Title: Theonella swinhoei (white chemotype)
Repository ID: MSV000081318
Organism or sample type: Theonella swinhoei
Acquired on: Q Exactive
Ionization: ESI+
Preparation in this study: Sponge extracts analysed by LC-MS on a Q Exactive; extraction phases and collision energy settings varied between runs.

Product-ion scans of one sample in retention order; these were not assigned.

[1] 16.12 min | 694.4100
105.0339 18
113.0600 100
114.0633 5
133.0860 27
149.0597 3
151.1116 5
167.0704 4
173.0597 13
175.0755 5
177.0907 4
177.1120 5
179.1065 9
195.1014 5
197.1170 14
239.1273 15
241.1431 15
413.1950 5

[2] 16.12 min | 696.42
105.0339 17
113.0600 100
114.0632 7
133.0859 25
149.0596 3
151.1116 7
167.0704 3
173.0596 10
175.0753 4
177.1120 4
179.1065 10
195.1013 3
197.1169 14
239.1272 9
241.1431 15
413.1952 4

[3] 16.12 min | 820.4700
169.1010 26
173.0598 60
175.0755 20
177.0909 15
177.1123 36
179.1066 20
195.0807 10
195.1016 19
197.0964 10
197.1173 24
209.1331 22
211.1481 90
212.1515 15
219.1008 12
225.1118 11
237.1278 35
239.1272 96
240.1310 12
241.1429 37
255.1380 51
256.1417 10
259.1693 11
277.1802 24
281.1531 27
283.1747 17
301.1455 11
323.1880 10
327.1592 100
327.1967 10
328.1624 24
367.2115 67
580.4411 12
624.4680 12
668.4951 12
800.5737 11
818.5825 25

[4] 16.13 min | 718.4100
103.0757 3
105.0338 15
113.0599 100
114.0632 6
133.0859 29
151.1115 3
167.0704 4
169.1010 3
171.1166 3
173.0595 11
177.1120 6
179.1063 4
197.0961 3
197.1169 4
227.2002 28
228.2037 5
239.1272 5
241.1423 5
287.1270 4

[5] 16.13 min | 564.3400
121.1018 5
123.1167 8
133.0860 76
149.0598 7
149.0963 7
151.0755 6
151.1117 25
153.0904 8
157.0862 5
165.0728 7
166.0808 6
167.0704 16
169.1011 7
169.1222 10
173.0596 16
175.0755 23
177.0908 10
177.1124 20
179.1065 42
185.0963 5
195.0806 9
195.1017 14
197.1171 100
198.1205 12
211.1482 6
219.1012 8
225.1118 5
239.1274 33
240.1316 6
241.0874 10
241.1430 77
242.1467 12
243.1011 7
257.1177 5
285.1122 15
287.1265 7

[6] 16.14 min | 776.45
113.0601 100
114.0634 6
121.1015 3
133.0861 40
149.0599 4
149.0962 4
151.1117 3
153.0911 4
167.0706 7
169.1011 7
173.0599 17
175.0755 5
177.0910 3
177.1122 9
179.1068 5
195.1015 4
197.1173 6
209.1331 6
211.1483 28
212.1516 5
237.1280 9
239.1269 15
241.1426 7
255.1382 15
277.1805 5
281.1535 6
283.1713 4
327.1594 25
328.1624 6
367.2117 13

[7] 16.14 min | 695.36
149.0594 19
149.0963 12
151.0755 8
151.1118 27
153.0910 15
157.0861 10
165.0728 9
167.0704 22
169.1012 13
169.1222 9
173.0598 67
175.0756 25
177.0910 20
177.1125 28
179.1066 42
185.0963 10
195.0806 17
195.1014 28
197.1171 71
211.1480 10
217.0856 10
219.1005 14
225.1116 9
239.1273 81
240.1317 12
241.0853 9
241.1431 100
242.1464 10
255.1374 8
285.1118 15
295.1687 20
323.1628 16
341.1728 11
369.1682 25
413.1955 75
414.1989 17

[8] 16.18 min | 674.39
105.0340 16
113.0601 100
114.0635 6
133.0860 27
151.0755 3
151.1121 3
167.0708 3
173.0597 11
177.1130 4
179.1068 4
197.0966 3
197.1175 4
227.2005 23
228.2037 5
239.1277 4
241.1439 4
285.1122 3
287.1265 3

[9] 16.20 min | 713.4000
149.0598 9
151.1118 6
153.0910 8
167.0705 14
169.1009 11
173.0598 36
175.0757 13
177.1122 15
179.1066 9
195.0804 10
197.1172 10
209.1323 5
211.1482 14
213.0913 6
219.1011 6
237.1284 6
239.1273 35
240.1310 6
241.1431 13
255.1380 14
277.1566 8
279.1755 8
295.1689 17
301.1435 6
305.1520 7
323.1635 28
324.1671 7
327.1589 7
341.1746 22
342.1782 6
367.1847 7
369.1685 38
370.1723 13
413.1956 100
414.1989 32
415.2056 10

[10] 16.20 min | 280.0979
57.0707 16
69.0706 4
72.9378 4
90.9482 9
113.0600 4
118.9428 47
130.9791 5
136.9532 44
148.9905 5
149.0233 96
150.0266 10
158.9739 8
160.9895 45
176.9847 12
177.0048 4
179.0001 100
180.0024 7

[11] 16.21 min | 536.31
113.0601 100
114.0634 7
133.0861 31
149.0449 5
149.0596 4
151.0755 3
151.1117 4
153.0910 3
167.0555 11
167.0702 13
169.1012 4
173.0598 9
175.0755 17
177.1122 7
179.1067 6
195.0805 4
197.0963 4
197.1172 6
219.1013 3
225.1119 4
239.0957 3
239.1277 5
241.0862 3
241.1437 3
243.1014 4
281.0507 4
285.1119 5
299.0617 40
300.0621 11
301.0597 5
344.9764 9
359.0284 5
379.1750 4
415.0367 4
495.8338 4

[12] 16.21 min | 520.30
113.0601 100
114.0634 7
123.1170 3
133.0860 30
149.0450 5
151.1117 9
153.0912 3
167.0554 9
167.0702 11
169.1011 4
169.1221 3
173.0597 8
175.0754 14
177.1122 7
179.1067 18
195.1016 7
197.1172 43
198.1206 5
219.1017 3
239.1274 13
241.1432 29
242.1473 4
285.1114 4
299.0614 30
300.0620 10
301.0593 5
344.9762 8

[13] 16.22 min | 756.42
157.0860 15
167.0706 30
169.1011 23
173.0599 80
175.0757 29
177.1123 36
179.1068 21
195.0806 14
197.0963 13
197.1172 22
209.1324 14
211.1485 22
213.0915 13
217.0860 14
219.1010 16
225.1119 14
237.1288 14
239.1272 69
240.1319 11
241.1429 33
255.1382 35
277.1562 13
283.1743 13
285.1113 13
295.1688 26
301.1436 18
305.1508 14
323.1628 31
341.1753 45
345.1693 12
367.1918 15
369.1677 22
395.1829 11
413.1957 100
414.1989 27
415.2111 15

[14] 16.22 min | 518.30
113.0601 100
114.0633 5
123.1171 3
133.0860 31
149.0448 9
151.1116 7
153.0911 3
167.0553 18
167.0701 15
169.1011 4
173.0596 11
175.0754 19
177.1119 6
179.1066 12
195.1013 6
197.1171 29
217.0861 4
219.1013 5
225.0427 4
239.0948 6
239.1272 13
241.1432 20
281.0501 5
285.1119 3
299.0615 70
300.0620 17
344.9762 20
345.9763 6
359.0274 7

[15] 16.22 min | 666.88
105.0339 18
113.0601 100
114.0633 7
133.0860 25
149.0597 3
151.0754 3
165.0729 3
167.0702 4
173.0597 7
177.1125 5
179.1066 3
197.1171 3
239.1276 4
285.1117 3
359.0282 3
413.1953 3

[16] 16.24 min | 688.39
105.0339 20
113.0600 100
114.0633 7
133.0860 31
149.0597 3
167.0704 5
169.1008 4
173.0597 15
175.0756 3
177.1122 6
179.1065 3
197.1171 3
211.1480 8
239.1275 5
255.1379 6
327.1591 6

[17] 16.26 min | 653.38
105.0339 17
113.0601 100
114.0634 7
133.0860 23
151.0755 4
151.1118 5
165.0729 4
167.0706 3
173.0598 6
177.1125 4
179.1066 7
195.0806 3
197.1173 11
241.0862 3
241.1431 9
285.1118 5

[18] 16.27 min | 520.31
113.0601 100
114.0634 7
123.1170 3
133.0860 32
149.0446 5
151.1118 10
165.0724 3
167.0551 5
167.0700 8
169.1007 3
173.0598 7
175.0756 11
177.1122 8
179.1067 16
195.1010 5
197.0963 3
197.1171 37
198.1202 6
239.1277 11
241.0865 4
241.1433 24
242.1468 3
285.1105 6
299.0618 18
300.0621 7
301.0605 3
344.9770 4

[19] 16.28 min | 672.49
149.0599 7
149.0962 4
151.0754 9
151.1118 6
153.0909 7
165.0728 12
167.0706 13
169.1014 8
171.1170 5
173.0598 57
174.0632 7
175.0758 11
177.1125 17
179.1065 9
185.0962 9
195.0805 9
195.1013 4
197.0962 8
197.1173 11
211.1484 5
213.0912 4
215.1067 5
217.0858 10
225.0909 4
225.1120 5
227.2004 100
228.2038 16
239.1276 15
241.0861 10
241.1423 12
255.1382 5
257.1163 6
285.1117 20
287.1274 7
367.2135 6
379.1752 4

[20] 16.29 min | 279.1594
57.0707 16
72.9377 4
90.9482 9
113.0600 4
118.9428 44
130.9791 5
136.9532 44
148.9907 4
149.0233 100
150.0266 9
158.9739 12
160.9894 52
176.9848 17
177.0048 5
179.0000 98
180.0025 6
219.0477 4

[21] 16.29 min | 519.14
113.0600 100
114.0633 6
133.0860 32
149.0448 5
151.1116 8
167.0554 9
167.0702 8
169.1012 3
169.1222 3
173.0595 8
175.0755 14
177.0909 4
177.1121 8
179.1065 14
195.1015 7
197.1171 39
219.1012 4
239.1275 14
241.0870 4
241.1432 25
243.1015 3
285.1114 7
299.0614 29
300.0622 7
301.0596 3
344.9760 7

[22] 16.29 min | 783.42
167.0706 27
169.1013 16
173.0599 100
174.0632 11
175.0757 25
177.0910 16
177.1123 38
179.1067 38
195.0808 13
195.1017 17
197.0969 10
197.1171 57
213.0911 12
215.1069 11
217.0861 25
219.1012 16
225.1109 22
239.1274 66
240.1314 12
241.1433 85
242.1467 14
255.1383 12
277.1584 15
283.1741 11
285.1112 11
295.1688 25
297.1487 11
305.1505 9
323.1628 21
341.1754 23
367.2154 12
413.1950 53
414.1979 14
521.2765 10
781.3981 18
783.4133 20

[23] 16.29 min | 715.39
167.0706 4
173.0598 26
175.0757 4
177.1122 4
179.1066 3
197.1172 3
217.0860 4
227.2005 100
228.2036 10
239.1271 8
241.1429 5
367.2135 3
414.1988 3

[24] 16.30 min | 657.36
105.0339 19
113.0600 100
114.0633 7
133.0860 25
149.0597 3
151.0754 4
165.0728 3
167.0705 4
173.0597 10
175.0757 3
177.1122 4
179.1066 3
227.2004 13

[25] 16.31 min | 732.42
151.1119 6
153.0911 7
167.0706 15
169.1010 12
171.1170 5
173.0599 100
174.0632 13
175.0755 10
177.0910 7
177.1123 18
179.1066 9
195.0808 5
195.1017 9
197.0965 7
197.1174 11
209.1324 6
211.1483 24
215.1068 14
219.1013 6
225.1120 5
237.1283 9
239.1273 39
241.1427 15
255.1380 24
259.1696 5
273.1493 16
277.1806 9
283.1718 6
285.1099 5
301.1437 37
302.1467 8
327.1599 21
345.1703 18
367.2119 21
712.5201 8
730.5311 12

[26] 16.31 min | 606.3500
131.0705 5
133.0860 100
134.0896 7
143.0599 10
149.0597 18
149.0962 9
151.0754 26
151.1117 21
153.0910 9
157.0860 6
165.0727 30
167.0704 20
169.1012 9
173.0598 37
175.0755 29
177.0910 14
177.1122 27
179.1067 32
185.0962 9
195.0805 18
195.1015 24
197.1171 69
213.0910 7
217.0858 9
219.1017 11
223.0751 8
225.0906 6
239.1275 59
240.1310 9
241.0861 30
241.1431 61
257.1168 18
267.1002 6
285.1119 62
286.1146 7
379.1751 11

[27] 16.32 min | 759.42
167.0706 7
169.1010 5
173.0599 100
174.0631 10
175.0757 8
177.0911 4
177.1123 9
179.1067 6
195.0808 3
195.1017 4
197.0965 3
197.1174 7
211.1483 5
215.1070 4
217.0860 16
219.1011 4
225.1122 3
227.2006 64
228.2039 7
239.1275 23
240.1313 3
241.1431 12
255.1381 5
285.1115 4
301.1442 4
367.2131 7
413.1947 5
414.1992 5
415.2088 4

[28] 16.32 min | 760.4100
167.0703 7
169.1014 5
173.0598 100
174.0631 13
175.0758 8
177.0911 4
177.1123 10
179.1065 7
195.0808 3
195.1017 4
197.0965 4
197.1174 7
211.1483 4
215.1068 4
217.0859 16
219.1017 3
225.1121 4
227.2005 79
228.2038 13
239.1274 24
240.1315 4
241.1430 13
255.1385 4
285.1109 4
351.1808 5
367.2122 8
415.2087 3

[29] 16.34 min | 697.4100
105.0339 16
113.0600 100
114.0633 7
133.0860 27
151.1117 6
167.0704 4
173.0597 12
175.0756 4
177.1123 5
179.1065 7
197.1175 9
227.2004 13
239.1279 4
241.1431 10

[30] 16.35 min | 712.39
149.0598 13
151.1117 11
153.0909 13
157.0860 10
167.0706 25
169.1008 16
173.0597 51
175.0755 25
177.1123 29
179.1066 17
195.0806 10
197.0962 10
197.1170 15
211.1483 16
217.0857 9
225.1118 10
235.1126 9
237.1284 9
239.1270 49
240.1315 9
241.1423 22
255.1379 21
277.1552 10
285.1104 9
295.1685 20
301.1431 10
305.1488 9
323.1628 24
341.1747 31
342.1776 8
367.1903 10
369.1678 32
370.1718 8
413.1954 100
414.1987 29
415.2082 9

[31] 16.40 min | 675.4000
105.0339 15
113.0601 100
114.0633 7
133.0860 25
167.0705 4
169.1009 3
173.0598 9
175.0759 3
177.1123 5
179.1065 3
227.2005 7
228.2039 4
239.1271 5
241.1427 3

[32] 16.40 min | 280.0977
57.0707 16
72.9378 4
90.9483 9
113.0601 3
118.9429 46
130.9792 4
136.9533 45
148.9908 4
149.0234 92
150.0267 10
158.9739 8
160.9895 45
161.9918 3
176.9847 12
177.0047 4
179.0001 100
180.0025 7
197.0108 4

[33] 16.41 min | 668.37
149.0598 18
149.0959 13
151.0754 14
151.1116 15
153.0907 15
157.0861 12
165.0727 13
167.0702 32
169.1013 22
171.1166 12
173.0597 60
175.0755 30
177.1126 39
179.1065 22
185.0962 12
195.0804 16
197.0961 16
197.1172 23
211.1477 14
215.1068 12
219.1015 11
239.1270 51
241.0862 11
241.1428 23
243.1013 20
255.1379 17
285.1116 20
295.1683 13
323.1615 16
341.1744 34
359.0284 26
369.1678 33
379.1745 13
393.1907 17
413.1954 100
414.1983 28

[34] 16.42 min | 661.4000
105.0339 17
113.0600 100
114.0632 7
133.0860 30
151.1116 3
167.0704 5
173.0597 11
175.0756 4
177.1122 6
179.1066 4
197.1172 4
239.1276 4
241.1427 3

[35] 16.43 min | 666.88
149.0596 17
151.0753 15
151.1115 14
153.0912 13
157.0860 15
165.0726 14
167.0703 28
169.1007 17
171.1170 14
173.0597 47
175.0755 22
177.1127 35
179.1065 16
185.0960 13
195.0802 12
197.0958 14
197.1167 18
209.1536 10
211.1482 11
215.1069 16
219.0998 11
235.1130 10
239.1270 48
241.0871 13
241.1422 21
243.1011 21
255.1385 14
285.1124 17
295.1675 15
323.1615 18
341.1750 29
359.0280 29
367.2097 10
369.1688 33
393.1900 18
413.1954 100

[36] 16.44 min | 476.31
105.0339 23
106.0523 3
113.0600 100
114.0633 8
121.1013 3
123.1173 4
133.0860 37
151.1118 8
167.0700 7
169.1010 3
173.0594 7
175.0753 10
177.1124 7
179.1066 13
195.1016 4
197.1171 30
198.1208 4
239.1276 9
241.1431 14
285.1105 3

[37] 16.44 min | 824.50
173.0598 13
175.0756 7
177.0909 6
177.1122 10
179.1066 28
180.1103 3
195.0807 3
195.1016 7
197.1172 51
198.1206 6
219.1009 4
225.1106 5
239.1276 34
240.1311 5
241.1432 100
242.1466 16
259.1700 4
277.1803 8
285.1699 4
305.1771 3
367.2117 22
368.2153 6

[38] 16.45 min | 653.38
105.0339 17
113.0600 100
114.0634 7
133.0860 25
151.1116 5
173.0596 15
175.0750 4
177.1131 4
179.1065 6
197.1172 9
227.2005 13
239.1271 5
241.1433 8

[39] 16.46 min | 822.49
173.0598 23
175.0757 7
177.0909 8
177.1122 11
179.1066 27
193.1223 4
195.0805 4
195.1015 10
197.1172 52
198.1209 3
209.1324 3
211.1484 5
217.0859 4
219.1014 3
225.1102 5
237.1292 4
239.1275 50
240.1312 8
241.1432 100
242.1465 6
249.1848 6
251.0898 4
255.1385 5
259.1695 6
277.1799 13
285.1088 4
285.1701 4
295.1925 4
305.1761 5
323.1864 6
327.1590 5
327.1991 3
367.2114 38
368.2152 8

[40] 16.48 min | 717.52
151.1116 5
153.0911 4
167.0705 7
173.0597 72
174.0634 10
175.0753 4
177.0909 3
177.1123 8
179.1066 5
195.1013 3
197.0964 3
197.1172 6
217.0859 10
227.2004 100
228.2039 16
239.1271 20
241.1432 16
277.1786 3
287.1265 4
367.2099 6
